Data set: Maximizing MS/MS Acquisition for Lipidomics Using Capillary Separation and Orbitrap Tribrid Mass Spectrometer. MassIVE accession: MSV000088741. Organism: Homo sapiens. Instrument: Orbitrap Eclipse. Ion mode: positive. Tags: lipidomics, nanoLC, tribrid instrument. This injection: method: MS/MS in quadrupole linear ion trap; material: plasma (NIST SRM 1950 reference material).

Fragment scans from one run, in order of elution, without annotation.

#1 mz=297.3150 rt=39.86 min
54.9570 44 | 57.0030 35 | 68.9881 22 | 71.0400 18 | 73.0000 19 | 81.1160 28 | 83.0701 18 | 85.0610 15 | 91.0060 22 | 93.0250 16 | 121.1240 17 | 225.1280 33 | 225.9980 16 | 227.0161 100

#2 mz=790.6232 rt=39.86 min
86.0900 5 | 184.0271 100 | 185.0270 29 | 186.0381 7 | 731.4260 3 | 790.6191 13

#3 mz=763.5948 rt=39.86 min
86.0980 3 | 184.0260 100 | 185.1110 24 | 186.0630 12 | 286.2711 12

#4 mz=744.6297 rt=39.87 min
74.0520 47 | 86.0330 3 | 125.0901 2 | 184.0190 100 | 185.1140 2 | 186.0490 2 | 497.9500 5 | 512.7211 3 | 539.9790 5 | 603.5850 12 | 621.8500 4

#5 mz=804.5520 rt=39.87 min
86.0570 18 | 146.9970 12 | 184.0321 24 | 285.0891 3 | 313.1660 6 | 354.8090 3 | 355.1590 4 | 495.3320 4 | 551.2790 4 | 599.5090 13 | 607.4400 3 | 621.5081 100 | 745.1270 3 | 745.5510 36

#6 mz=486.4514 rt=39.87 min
59.9880 100 | 73.9651 6 | 88.1001 14 | 102.0580 6 | 121.1621 6 | 202.1240 17 | 283.0080 6 | 312.2451 6 | 345.1160 6 | 358.7191 17 | 374.7591 10 | 385.1970 7 | 415.4650 6 | 430.3560 6

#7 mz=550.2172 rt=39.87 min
221.0210 6 | 222.0470 5 | 222.9630 5 | 239.0540 8 | 239.9211 9 | 241.1390 4 | 242.0280 4 | 355.6620 3 | 356.7950 34 | 370.9950 3 | 384.7210 100 | 426.8741 55 | 468.8450 34 | 510.8330 13

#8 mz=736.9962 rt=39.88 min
356.7061 100 | 371.7490 40 | 384.6951 45 | 426.7860 59 | 441.7501 31 | 468.9780 84 | 483.9030 32 | 510.8720 64 | 514.8160 45 | 525.8590 52 | 552.9520 43 | 620.0260 67 | 658.8040 82 | 659.1481 35

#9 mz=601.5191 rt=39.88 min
66.9861 57 | 69.0281 40 | 81.0750 87 | 83.0061 48 | 93.1121 31 | 95.0960 100 | 97.1010 39 | 109.0830 70 | 121.1351 41 | 123.0870 40 | 135.0520 44 | 149.1600 28 | 263.2401 38 | 265.2591 35

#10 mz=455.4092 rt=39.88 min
69.0000 8 | 71.0441 21 | 111.0920 10 | 124.9460 7 | 149.0440 17 | 167.0891 16 | 195.0861 9 | 213.0600 11 | 231.1570 100 | 355.7480 10 | 357.9301 13 | 372.0730 7 | 385.8930 12 | 437.3370 21

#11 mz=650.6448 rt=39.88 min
184.0880 14 | 264.2570 100 | 282.2270 26 | 382.9680 14 | 424.9910 19 | 439.8370 21 | 466.8650 31 | 508.9311 51 | 523.8900 17 | 550.9510 85 | 582.7310 18 | 583.0590 16 | 632.6650 30 | 650.6370 46

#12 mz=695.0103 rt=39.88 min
148.9371 37 | 167.0240 48 | 221.0990 86 | 225.0480 91 | 227.0420 13 | 239.1301 100 | 281.2380 13 | 295.0601 78 | 299.0691 80 | 313.1360 16 | 369.0960 57 | 513.8770 15 | 528.9600 33 | 556.1140 22

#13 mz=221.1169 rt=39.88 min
56.9960 8 | 57.9940 8 | 73.0210 95 | 73.9550 46 | 87.1131 7 | 91.1271 100 | 92.0970 41 | 95.0260 6 | 106.0130 6 | 137.9630 7 | 162.0401 11 | 165.0510 7 | 165.9270 12 | 180.0660 15

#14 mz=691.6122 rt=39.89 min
81.0471 10 | 95.0910 7 | 134.9930 13 | 147.0941 11 | 148.0960 12 | 161.1030 7 | 162.0590 17 | 369.1600 8 | 370.4030 100 | 371.4160 99 | 372.2680 45 | 480.8080 7 | 549.8491 13 | 581.9780 10

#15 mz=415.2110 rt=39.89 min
70.9871 5 | 73.9910 5 | 85.0500 4 | 90.9990 5 | 111.0180 4 | 119.1031 100 | 120.1190 52 | 123.1541 4 | 129.0960 4 | 150.9550 4 | 202.0241 4 | 296.0670 3 | 344.9790 6 | 345.9410 15

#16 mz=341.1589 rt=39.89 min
54.9470 15 | 56.9240 22 | 69.0280 5 | 71.0960 13 | 73.0161 100 | 74.9780 5 | 81.1150 5 | 82.9651 4 | 85.0841 6 | 91.0171 98 | 97.0740 7 | 99.0390 72 | 239.1140 5 | 325.0560 31

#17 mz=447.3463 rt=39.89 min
56.9480 17 | 71.0600 39 | 73.0100 18 | 85.0250 18 | 90.9800 21 | 99.0410 13 | 148.8890 100 | 149.9980 40 | 167.0270 14 | 167.9551 8 | 284.7301 8 | 344.1200 13 | 359.8900 17 | 362.1130 47

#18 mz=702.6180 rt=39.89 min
88.9661 10 | 125.0941 5 | 161.1050 8 | 175.1151 8 | 184.0220 100 | 185.0781 15 | 265.2920 6 | 297.3440 7 | 369.2621 22 | 369.7500 5 | 383.2010 7 | 448.9110 5 | 564.6461 8 | 619.0540 6

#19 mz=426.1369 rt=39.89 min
85.0480 6 | 98.9800 6 | 101.1140 15 | 210.1241 7 | 229.0271 39 | 271.0211 19 | 288.9060 5 | 348.9300 11 | 355.6901 100 | 369.7590 8 | 383.9590 10 | 395.2910 4 | 408.2680 6 | 409.3080 4

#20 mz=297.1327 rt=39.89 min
54.9040 40 | 56.9650 39 | 69.0051 20 | 70.9850 16 | 72.9700 26 | 81.0241 18 | 91.0210 26 | 97.0650 13 | 225.0891 33 | 226.1220 15 | 227.0650 100 | 229.0080 24 | 281.0620 13 | 283.0610 15

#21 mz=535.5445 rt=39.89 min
97.0450 20 | 123.0611 13 | 135.1101 12 | 149.0550 24 | 167.0401 14 | 223.0661 13 | 237.2780 14 | 299.1650 100 | 345.0481 14 | 382.8140 18 | 410.6880 12 | 415.0990 21 | 452.8230 13 | 494.7900 11

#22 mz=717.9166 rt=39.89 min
184.0360 36 | 358.7361 30 | 386.6610 70 | 401.7030 32 | 427.7701 30 | 428.8611 82 | 443.7040 54 | 470.8340 100 | 485.8441 37 | 512.8740 96 | 516.7630 59 | 544.9011 37 | 580.9440 74 | 607.9821 59

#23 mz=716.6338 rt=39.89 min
184.0900 32 | 357.6900 40 | 385.7520 72 | 400.7800 39 | 427.7570 93 | 442.8010 35 | 468.8340 33 | 469.8160 62 | 511.9341 100 | 515.8311 37 | 543.8870 41 | 565.7811 38 | 579.9410 98 | 607.0690 58

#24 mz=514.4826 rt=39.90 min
88.0970 100 | 111.0420 4 | 355.8980 4 | 356.9971 24 | 370.8700 4 | 371.7990 10 | 384.7140 56 | 385.2690 7 | 398.9860 12 | 399.7461 14 | 426.7601 18 | 430.4831 6 | 442.4141 3 | 458.1540 4

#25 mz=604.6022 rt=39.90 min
81.0831 29 | 95.0991 25 | 264.2790 100 | 345.2851 16 | 358.7030 22 | 386.7940 37 | 401.7711 36 | 429.3970 22 | 429.8830 24 | 456.7201 39 | 498.6630 17 | 520.8150 30 | 540.9220 22 | 562.7720 24

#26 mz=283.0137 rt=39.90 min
54.9641 11 | 88.0611 35 | 142.0831 100

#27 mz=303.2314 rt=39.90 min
56.9540 13 | 69.0941 18 | 81.0370 26 | 95.0311 17 | 99.0611 100 | 100.0860 52 | 120.9450 19 | 123.0931 13 | 135.0390 20 | 146.9860 15 | 214.1830 18 | 219.0640 14 | 257.0630 16 | 285.2201 16

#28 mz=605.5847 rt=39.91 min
71.0081 6 | 81.0070 12 | 95.1080 7 | 109.1060 11 | 111.0620 6 | 264.2000 9 | 299.3010 100 | 299.7580 7 | 346.3320 85 | 479.7680 12 | 521.9670 12 | 569.4800 7 | 570.4330 30 | 570.8110 33

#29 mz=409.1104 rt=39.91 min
56.9680 7 | 80.9600 5 | 83.0350 4 | 95.0481 11 | 109.1130 11 | 111.0840 5 | 177.0710 9 | 189.1551 5 | 228.9601 100 | 238.9771 5 | 247.0401 6 | 271.0121 69 | 325.0990 4 | 353.0401 7

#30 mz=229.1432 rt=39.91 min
54.9781 4 | 69.0920 14 | 73.0240 3 | 83.0631 3 | 88.0291 7 | 97.0610 2 | 100.0591 100 | 114.1330 12 | 115.0840 7 | 142.0660 3 | 151.0120 3

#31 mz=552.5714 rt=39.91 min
223.0610 14 | 225.0070 19 | 239.0210 27 | 241.1310 19 | 356.8650 17 | 371.0571 12 | 384.1400 24 | 384.7940 100 | 426.8070 62 | 439.0811 17 | 440.1660 37 | 468.9020 34 | 496.3021 77 | 510.8551 13

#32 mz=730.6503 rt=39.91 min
122.1431 3 | 124.9470 3 | 165.0591 5 | 184.0201 100 | 185.0940 15 | 339.4070 3 | 356.0600 4 | 392.4760 2 | 467.5440 3 | 484.7820 3 | 521.1220 2 | 549.0700 2 | 567.5050 4 | 615.9190 7

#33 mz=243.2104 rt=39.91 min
54.9431 100 | 102.0390 93 | 108.9910 39 | 113.1490 80 | 121.0421 39 | 133.0490 43 | 135.1240 58 | 145.0631 41 | 147.0981 99 | 149.1270 61 | 161.0561 49 | 173.0361 39 | 187.1590 70 | 201.0770 31

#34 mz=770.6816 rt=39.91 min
80.9701 2 | 83.0181 7 | 184.0511 100 | 185.0970 5 | 314.2140 3 | 478.8860 3 | 497.9001 3 | 505.7600 2 | 509.9470 2 | 521.1310 4 | 524.3221 3 | 629.8230 4

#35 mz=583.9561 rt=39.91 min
102.1100 8 | 355.4250 21 | 355.8051 23 | 356.2831 6 | 382.7820 6 | 383.7770 100 | 398.7600 12 | 399.6660 10 | 425.9710 33 | 441.0321 7 | 467.8330 61 | 482.9540 7 | 509.9720 38 | 552.0530 20

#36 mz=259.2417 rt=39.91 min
56.9780 40 | 70.9990 37 | 82.9750 36 | 101.0571 41 | 105.0170 56 | 111.1130 56 | 119.1300 64 | 123.0540 52 | 133.1281 61 | 147.1561 100 | 161.0110 63 | 175.1520 69 | 203.1260 37 | 217.0640 58

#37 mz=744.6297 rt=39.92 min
74.0151 20 | 74.9530 4 | 86.0740 7 | 184.0970 100 | 185.0240 8 | 230.0490 3 | 286.2640 20 | 500.1990 3 | 540.9991 2 | 541.9310 3 | 605.5480 10 | 605.9330 2 | 622.5181 7 | 623.8360 6

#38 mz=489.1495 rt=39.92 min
73.0151 19 | 90.9840 20 | 95.0160 21 | 105.0690 100 | 119.0400 22 | 122.9771 70 | 322.0520 14 | 377.0580 27 | 401.1300 39 | 411.0930 88 | 418.9231 90 | 433.1360 28 | 445.8730 27 | 446.4650 28

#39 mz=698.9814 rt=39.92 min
148.9841 29 | 221.1470 46 | 222.0031 33 | 225.0500 57 | 226.0191 25 | 239.1620 100 | 240.1710 44 | 295.1790 43 | 298.9240 30 | 300.0710 36 | 370.1581 28 | 532.7870 17 | 556.9370 33 | 634.9080 17

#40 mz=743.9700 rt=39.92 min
184.0360 14 | 401.0150 12 | 412.7390 46 | 427.6740 34 | 441.7310 10 | 454.8060 40 | 469.8630 46 | 470.8880 13 | 496.8710 65 | 511.5261 30 | 511.9400 49 | 539.0160 85 | 578.8580 15 | 620.9420 100

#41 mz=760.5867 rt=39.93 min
86.0390 4 | 184.0280 100 | 184.9801 22 | 186.0421 11

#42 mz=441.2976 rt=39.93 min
57.0021 10 | 80.9380 7 | 83.0870 7 | 85.0590 7 | 97.1331 7 | 99.0281 100 | 135.0461 10 | 159.1030 16 | 181.1080 24 | 199.1361 6 | 217.0871 7 | 265.2050 9 | 352.1460 44 | 381.2720 33

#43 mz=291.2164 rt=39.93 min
57.0501 45 | 59.0420 20 | 80.9771 19 | 89.0780 22 | 95.1100 22 | 104.9600 33 | 109.0891 23 | 121.0120 100 | 123.0280 31 | 178.8860 25 | 197.1740 47 | 213.1820 19 | 245.0151 20 | 273.3430 21

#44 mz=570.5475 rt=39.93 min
67.0481 41 | 69.0710 69 | 70.9830 81 | 81.0590 100 | 83.0750 51 | 95.0641 99 | 97.0470 40 | 109.1150 52 | 111.0820 46 | 121.1120 44 | 123.0410 42 | 135.0660 52 | 225.1680 69 | 272.2821 87

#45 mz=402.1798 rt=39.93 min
72.9960 17 | 149.0550 32 | 167.0611 19 | 220.9900 40 | 223.0320 49 | 224.9830 68 | 226.0600 29 | 227.1140 100 | 239.0570 43 | 240.0481 18 | 241.0961 70 | 295.0061 20 | 297.1211 64 | 301.1430 27

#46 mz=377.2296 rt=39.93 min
102.0980 100 | 105.1230 21 | 133.0541 8 | 135.0041 15 | 148.9271 14 | 184.9120 10 | 223.1250 11 | 262.1440 7 | 300.8961 8 | 318.0460 8 | 335.1220 7 | 336.1920 62 | 336.8000 11 | 363.1840 7

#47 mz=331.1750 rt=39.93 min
57.0221 20 | 81.0650 6 | 83.0530 7 | 90.9790 9 | 92.0620 9 | 94.9771 10 | 98.9540 100 | 108.0860 9 | 149.0041 10 | 176.9011 8 | 228.9901 70 | 247.0590 7 | 271.0880 77 | 313.0721 8

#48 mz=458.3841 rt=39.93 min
70.8810 6 | 88.0320 19 | 102.0970 7 | 121.0890 6 | 127.0360 100 | 153.0120 12 | 180.7870 5 | 181.1101 27 | 198.9830 18 | 203.0820 42 | 308.2891 48 | 357.7241 6 | 398.1421 5 | 441.2360 7

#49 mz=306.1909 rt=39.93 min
55.0180 15 | 57.8950 10 | 72.9500 13 | 88.0210 29 | 99.0041 100 | 111.1181 10 | 113.0670 13 | 120.1370 10 | 172.0660 6 | 220.0150 9 | 246.2850 8 | 250.2990 8 | 259.9780 7 | 264.3150 11

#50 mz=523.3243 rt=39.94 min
69.1021 13 | 71.0140 24 | 81.0350 11 | 85.0510 22 | 104.1310 40 | 109.0290 19 | 123.1491 18 | 184.0320 100 | 185.0061 20 | 211.1440 11 | 229.0661 10 | 426.5150 12 | 438.9150 11 | 463.2220 23

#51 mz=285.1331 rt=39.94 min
55.0160 33 | 56.9670 100 | 62.9550 47 | 71.0530 44 | 83.0040 34 | 95.1130 49 | 98.9710 83 | 109.0981 42 | 123.0761 44 | 131.0580 34 | 145.1740 38 | 161.0161 55 | 201.1301 38 | 268.9320 91

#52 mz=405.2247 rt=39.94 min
71.0210 77 | 142.9560 37 | 148.9650 100 | 222.1980 26 | 223.9460 32 | 225.1260 29 | 226.1151 51 | 226.9550 59 | 227.9480 64 | 240.8410 41 | 241.2000 31 | 241.9670 31 | 284.7961 58 | 297.9581 74

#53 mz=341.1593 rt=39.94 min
54.9160 9 | 57.0090 40 | 71.0550 21 | 71.9250 10 | 72.9950 100 | 73.9770 40 | 85.0911 32 | 91.0021 98 | 99.0590 29 | 99.9901 19 | 239.8201 9 | 281.9501 10 | 324.3150 11 | 326.0620 54

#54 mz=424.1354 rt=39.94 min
56.9340 13 | 88.9790 11 | 99.0980 100 | 101.0201 8 | 111.0630 8 | 133.1750 10 | 177.0640 8 | 226.8960 6 | 261.1460 6 | 354.0690 36 | 355.6591 12 | 382.0970 8 | 406.2550 7 | 407.4820 7

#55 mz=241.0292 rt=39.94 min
54.9460 55 | 56.8981 100 | 68.9610 52 | 71.0981 25 | 83.0900 79 | 95.1090 48 | 104.9620 43 | 111.0840 46 | 121.1440 20 | 139.0411 21 | 157.0690 32 | 185.0870 46 | 195.0701 21 | 222.9831 21

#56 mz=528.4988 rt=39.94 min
71.0600 2 | 85.0370 2 | 102.1240 36 | 103.0830 10 | 104.0930 72 | 133.1191 2 | 184.0721 100 | 511.3630 17

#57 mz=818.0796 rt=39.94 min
125.1540 7 | 184.0880 100 | 185.0641 17 | 354.8461 14 | 375.1950 11 | 384.8911 7 | 424.9690 11 | 510.7770 10 | 525.9040 10 | 537.7510 11 | 552.9871 15 | 584.9421 7 | 633.9301 7 | 758.0560 18

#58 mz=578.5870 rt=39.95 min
68.9470 87 | 71.0680 79 | 81.0210 67 | 83.0270 69 | 84.9901 58 | 95.0461 86 | 109.0711 69 | 111.1350 67 | 123.1131 77 | 219.1540 61 | 237.1970 67 | 494.8070 85 | 531.4561 55 | 536.8831 100

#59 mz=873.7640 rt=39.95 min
81.0261 13 | 93.0321 9 | 95.0691 19 | 109.0840 13 | 123.0241 10 | 184.0890 10 | 574.5380 10 | 575.5421 59 | 576.5181 100 | 577.5071 29 | 578.5591 12 | 599.4570 26 | 600.5131 36 | 602.6600 13

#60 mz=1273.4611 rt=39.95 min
105.1020 26 | 355.7891 35 | 383.8210 43 | 425.9730 41 | 495.8490 43 | 510.8930 39 | 553.6281 32 | 565.9451 25 | 589.7361 26 | 600.7700 25 | 618.8160 46 | 619.1300 44 | 619.7631 100 | 620.1370 28

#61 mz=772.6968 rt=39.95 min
102.1141 16 | 103.1430 5 | 147.0091 5 | 184.0401 100 | 184.8690 7 | 285.1220 5 | 314.2631 62 | 425.8050 9 | 467.9110 8 | 509.8630 14 | 541.8940 8 | 577.9650 6 | 590.9841 5 | 714.9120 9

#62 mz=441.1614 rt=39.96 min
83.0311 6 | 99.0120 100 | 153.1610 6 | 159.0040 21 | 181.0510 13 | 352.1650 34 | 356.2790 8 | 356.7640 30 | 370.4270 6 | 370.7590 14 | 381.3260 21 | 385.4070 6 | 398.7801 15 | 423.2380 8

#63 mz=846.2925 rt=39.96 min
148.8920 17 | 167.0741 13 | 184.0021 25 | 221.0920 52 | 222.0920 10 | 224.7720 34 | 225.1330 41 | 239.0280 100 | 281.2000 18 | 295.0970 57 | 298.9110 49 | 369.3790 24 | 663.5430 13 | 818.5990 11

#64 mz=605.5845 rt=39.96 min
78.9230 8 | 84.9801 9 | 123.1010 9 | 135.1371 11 | 266.2771 19 | 299.2580 66 | 299.8710 14 | 300.3560 29 | 340.4180 10 | 346.1760 29 | 347.2380 31 | 371.8221 9 | 522.6871 14 | 571.6411 100

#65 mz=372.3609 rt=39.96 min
57.0570 26 | 71.0500 24 | 72.9960 46 | 74.0360 17 | 101.0240 51 | 111.0001 89 | 112.0990 20 | 129.0921 100 | 147.0031 35 | 284.9550 27 | 285.9470 67 | 355.8640 17 | 356.1940 20 | 358.7360 44

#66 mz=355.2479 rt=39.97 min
56.9940 24 | 70.9881 7 | 73.0241 72 | 91.0250 61 | 95.0080 8 | 111.0500 6 | 149.1600 7 | 165.0721 8 | 221.1980 9 | 249.1431 25 | 267.1850 22 | 268.9870 19 | 277.1340 12 | 285.0140 100

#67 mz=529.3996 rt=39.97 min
86.0871 5 | 102.1091 22 | 103.0721 6 | 104.0790 64 | 145.0361 3 | 184.0490 100 | 258.1111 2 | 511.1640 8 | 511.5580 12

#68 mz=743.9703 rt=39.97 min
74.0510 100 | 74.9830 8 | 184.0480 35 | 286.2881 88 | 386.7491 5 | 414.6941 6 | 428.7331 7 | 456.7080 12 | 471.7491 12 | 498.9760 11 | 513.8920 14 | 527.8610 7 | 540.8400 29 | 622.9901 24

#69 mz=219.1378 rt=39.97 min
55.0171 14 | 55.9500 9 | 82.9911 12 | 84.0410 10 | 100.0660 100 | 101.0801 15 | 111.0510 20 | 112.1310 24 | 128.0580 6 | 129.0220 12 | 155.0470 12 | 156.1130 38 | 172.9890 6 | 174.0980 25

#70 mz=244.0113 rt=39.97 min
54.9251 68 | 68.9480 6 | 73.0230 22 | 83.0991 100 | 112.0071 6 | 113.9721 4 | 131.9110 5 | 141.0530 6 | 159.9740 14 | 180.1620 4 | 188.1610 8 | 198.0730 5 | 215.9530 8 | 226.2330 6

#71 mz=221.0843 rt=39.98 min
57.0240 6 | 72.9960 10 | 75.0130 4 | 91.0151 24 | 92.9810 13 | 95.0720 4 | 106.9950 4 | 109.0871 4 | 121.0571 8 | 135.1761 3 | 138.9730 3 | 149.0270 100 | 176.8880 6 | 181.0530 3

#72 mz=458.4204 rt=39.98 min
57.0461 8 | 88.0691 23 | 109.0560 12 | 127.1411 100 | 152.9971 24 | 164.9591 11 | 181.0011 34 | 199.0520 13 | 203.1450 32 | 308.2851 38 | 311.1421 8 | 356.6821 9 | 358.6540 11 | 374.8521 8

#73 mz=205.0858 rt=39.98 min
56.9561 43 | 58.9720 42 | 88.1140 56 | 121.0290 49 | 124.0591 35 | 132.9291 57 | 146.1261 60 | 148.9521 75 | 149.9391 100 | 162.1791 40 | 163.8940 45 | 164.9811 63 | 178.0130 70 | 188.1010 81

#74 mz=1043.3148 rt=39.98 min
356.8530 31 | 384.0330 12 | 384.8710 34 | 399.7131 13 | 425.7570 17 | 426.8770 16 | 441.8310 36 | 467.8670 14 | 468.9181 87 | 510.8810 61 | 511.2201 28 | 525.9440 54 | 552.8961 100 | 584.9870 27

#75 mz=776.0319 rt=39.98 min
356.7460 28 | 384.8120 55 | 426.7990 55 | 441.7500 28 | 468.8540 73 | 483.8620 44 | 511.0140 100 | 514.8890 74 | 526.8270 24 | 542.9230 64 | 579.0110 55 | 591.9360 27 | 606.0200 46 | 715.9561 57

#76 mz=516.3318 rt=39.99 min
56.9231 3 | 85.0601 6 | 102.0730 100 | 119.0240 25 | 135.0600 4 | 155.1860 6 | 327.2510 6 | 335.3780 3 | 355.3200 23 | 415.1450 4 | 457.2060 3 | 460.2480 4 | 481.5410 4 | 498.5400 3

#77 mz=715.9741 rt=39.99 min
356.6860 17 | 384.8441 88 | 399.6680 21 | 400.6600 15 | 426.8910 85 | 441.8170 29 | 468.9060 66 | 483.8750 43 | 510.9180 100 | 514.8380 37 | 542.8490 30 | 564.8571 18 | 578.9161 54 | 605.9771 39

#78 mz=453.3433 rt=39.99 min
100.1100 6 | 109.0670 4 | 121.0600 2 | 209.0660 7 | 210.1500 12 | 227.2080 2 | 276.8210 3 | 326.3231 2 | 336.2260 6 | 340.2711 3 | 360.7140 2 | 435.2690 28 | 435.9370 2 | 453.3410 100

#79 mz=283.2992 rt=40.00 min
54.9061 11 | 56.9481 3 | 83.0770 2 | 88.0991 36 | 142.0901 100

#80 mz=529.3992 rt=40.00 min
83.0110 5 | 86.0950 7 | 102.0430 22 | 104.1070 73 | 105.1081 17 | 144.9430 6 | 184.1030 100 | 185.0480 29 | 283.2211 4 | 369.3320 33 | 378.8630 4 | 495.2680 7 | 512.4841 21 | 513.4771 8

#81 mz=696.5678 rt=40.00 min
109.0790 16 | 311.2560 15 | 327.1390 18 | 327.7001 23 | 386.8740 21 | 428.7861 74 | 442.7831 35 | 443.7401 26 | 512.9270 25 | 527.7550 16 | 555.0100 100 | 586.9870 24 | 678.8060 25 | 679.6030 18

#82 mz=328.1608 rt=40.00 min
56.9751 8 | 71.0870 5 | 73.0651 6 | 82.9180 3 | 88.1221 4 | 91.0871 10 | 99.0150 19 | 111.1061 6 | 220.7540 4 | 221.1290 74 | 224.8580 16 | 225.2060 16 | 233.2010 3 | 239.1301 100

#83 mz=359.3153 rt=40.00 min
54.9560 11 | 56.9730 15 | 71.0950 9 | 81.0870 6 | 83.0630 5 | 85.0330 10 | 91.0370 6 | 95.0290 13 | 99.0760 100 | 100.0031 33 | 177.0820 7 | 237.9870 5 | 270.2710 9 | 341.2791 19

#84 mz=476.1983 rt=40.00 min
141.9880 100 | 167.0160 62 | 202.0500 48 | 222.0750 43 | 227.0490 59 | 239.9470 42 | 242.0640 57 | 296.1020 46 | 297.9280 38 | 300.1160 44 | 355.9560 46 | 370.2671 37 | 372.1671 90 | 461.3970 41

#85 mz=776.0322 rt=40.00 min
426.9340 57 | 427.8040 78 | 442.6970 38 | 469.9210 100 | 483.8000 33 | 485.0240 43 | 510.8351 36 | 511.9700 94 | 515.8190 73 | 543.8940 72 | 553.8970 51 | 565.8071 43 | 606.9020 63 | 717.0530 56

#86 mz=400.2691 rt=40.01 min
56.9360 71 | 71.0750 22 | 101.1110 25 | 109.0761 17 | 110.9820 48 | 150.9630 22 | 165.1250 31 | 199.0840 26 | 221.0850 39 | 239.1340 30 | 249.1820 91 | 267.2030 100 | 277.2220 57 | 295.1730 35

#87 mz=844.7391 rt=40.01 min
95.0930 22 | 97.0001 25 | 184.0771 100 | 547.5980 25 | 548.6900 20 | 549.5450 85 | 550.4980 37 | 551.6690 44 | 552.4091 35 | 553.5020 33 | 572.5230 49 | 573.4380 62 | 575.5320 31 | 577.6990 30

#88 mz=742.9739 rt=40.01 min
184.0921 59 | 383.8670 20 | 411.8130 39 | 426.9410 23 | 453.6820 18 | 454.0320 23 | 495.7940 32 | 509.9410 24 | 510.6200 24 | 510.9731 45 | 524.9110 27 | 537.9420 64 | 578.0070 13 | 619.9590 100

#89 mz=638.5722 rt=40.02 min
109.0590 7 | 265.1571 9 | 339.3510 100 | 341.2870 7 | 367.1561 7 | 414.7511 6 | 430.7531 6 | 508.0050 5 | 526.3630 12 | 539.8260 6 | 582.3621 23 | 603.6000 57 | 620.6820 11 | 638.5660 41

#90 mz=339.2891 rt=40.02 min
54.9511 33 | 56.9770 80 | 71.0750 40 | 81.0340 41 | 84.0910 31 | 85.0231 32 | 95.1130 55 | 97.0731 100 | 98.1150 30 | 111.0380 50 | 121.0140 33 | 135.0250 33 | 283.1090 63 | 304.2891 39

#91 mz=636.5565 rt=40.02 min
264.2120 36 | 337.2690 79 | 339.3050 100 | 400.8961 56 | 428.7510 53 | 470.8390 44 | 484.7240 31 | 496.8201 28 | 498.8120 50 | 512.7330 39 | 538.8901 40 | 555.0441 36 | 601.5800 61 | 636.5500 53
